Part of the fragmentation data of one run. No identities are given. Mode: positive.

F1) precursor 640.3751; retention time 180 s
[59.0600,0.01],
[102.1275,0.21],
[429.3768,0.01],
[477.2776,0.04],
[539.2344,0.04],
[558.4063,0.05],
[580.3416,0.04],
[587.5140,0.04],
[605.4825,0.05],
[605.5014,0.01],
[605.5433,0.04],
[623.5276,0.22],
[640.3766,1.00]

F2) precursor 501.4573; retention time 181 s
[59.0621,0.42],
[111.0907,0.15],
[223.0874,0.21],
[301.1324,0.06],
[301.1508,0.25],
[369.3415,0.07],
[369.3591,0.41],
[375.9635,0.27],
[420.3709,0.14],
[501.4550,1.00]

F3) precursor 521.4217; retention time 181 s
[184.0673,0.05],
[223.1675,0.05],
[281.0582,0.03],
[283.0536,0.03],
[417.2889,0.04],
[468.3956,0.05],
[468.4182,0.03],
[486.4030,0.11],
[503.3946,0.04],
[503.4159,0.13],
[504.2865,0.05],
[504.4102,0.37],
[504.4545,0.04],
[521.4280,1.00]

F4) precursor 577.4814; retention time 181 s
[119.0847,0.23],
[120.0881,0.07],
[133.0639,0.07],
[263.1284,0.10],
[264.1292,0.11],
[279.2343,0.05],
[391.3605,0.10],
[397.2012,0.10],
[398.1951,0.09],
[523.4579,0.05],
[531.2747,0.11],
[532.2757,1.00],
[541.4677,0.14],
[559.4712,0.64]

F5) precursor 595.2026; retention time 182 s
[59.0629,0.22],
[279.2267,0.02],
[317.1125,0.11],
[524.4642,0.02],
[535.2095,0.02],
[542.4735,0.02],
[559.4753,0.05],
[559.4913,0.03],
[560.4678,0.09],
[577.4901,0.06],
[577.5230,0.02],
[578.4806,0.10],
[578.5046,0.05],
[595.2038,1.00]

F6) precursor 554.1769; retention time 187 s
[207.0326,0.07],
[223.0633,0.25],
[266.9980,0.15],
[281.0512,0.19],
[297.0812,0.05],
[355.0692,0.61],
[371.1010,1.00],
[420.1904,0.03],
[519.1375,0.06],
[537.1492,0.10],
[554.1747,0.36]

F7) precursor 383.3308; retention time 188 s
[301.1410,0.64],
[309.2057,0.02],
[323.2269,0.47],
[324.3222,0.02],
[341.2456,0.02],
[383.3295,1.00]

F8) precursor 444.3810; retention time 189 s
[59.0623,0.20],
[309.2068,0.23],
[310.2145,0.58],
[323.2270,0.35],
[324.2310,0.83],
[363.2977,0.17],
[381.3713,0.16],
[383.2567,0.07],
[384.2560,0.33],
[391.3744,0.10],
[395.3079,0.15],
[409.3752,0.23],
[427.3755,0.12],
[444.3763,1.00]

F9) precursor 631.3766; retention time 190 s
[59.0627,0.06],
[200.0219,0.01],
[301.1572,0.01],
[455.3661,0.02],
[571.3294,0.01],
[573.3419,0.01],
[595.4314,0.01],
[596.4789,0.01],
[599.4574,0.02],
[613.4575,0.01],
[614.1785,0.02],
[614.3538,0.01],
[629.4593,0.02],
[631.3757,1.00]

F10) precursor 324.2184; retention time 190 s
[67.0545,0.07],
[113.0632,0.03],
[149.0240,1.00],
[205.0821,0.61],
[279.1009,0.19],
[279.1562,0.78],
[279.1793,0.16],
[289.1827,0.14],
[289.2115,0.14],
[307.2585,0.17]

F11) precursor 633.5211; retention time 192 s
[59.0623,0.05],
[184.0748,0.04],
[335.1837,0.09],
[353.1960,0.09],
[367.2766,0.07],
[545.4516,0.06],
[560.1506,0.10],
[573.3754,0.05],
[601.4700,0.15],
[615.5285,0.07],
[616.1799,0.80],
[616.4182,0.03],
[631.5215,0.07],
[633.5219,1.00]

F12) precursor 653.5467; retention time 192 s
[59.0624,0.06],
[219.1776,0.02],
[309.1292,0.02],
[309.2316,0.02],
[368.2808,0.02],
[369.2697,0.03],
[401.2957,0.03],
[593.2015,0.02],
[593.3940,0.02],
[593.4199,0.02],
[593.5277,0.06],
[617.3928,0.01],
[636.3212,0.06],
[653.5455,1.00]

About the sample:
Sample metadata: run type: pooled QC; method: positive mode QTOF
Dataset: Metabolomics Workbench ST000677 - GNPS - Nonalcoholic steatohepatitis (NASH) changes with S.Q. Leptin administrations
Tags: Metabolomics Workbench, ST000677, MS analysis
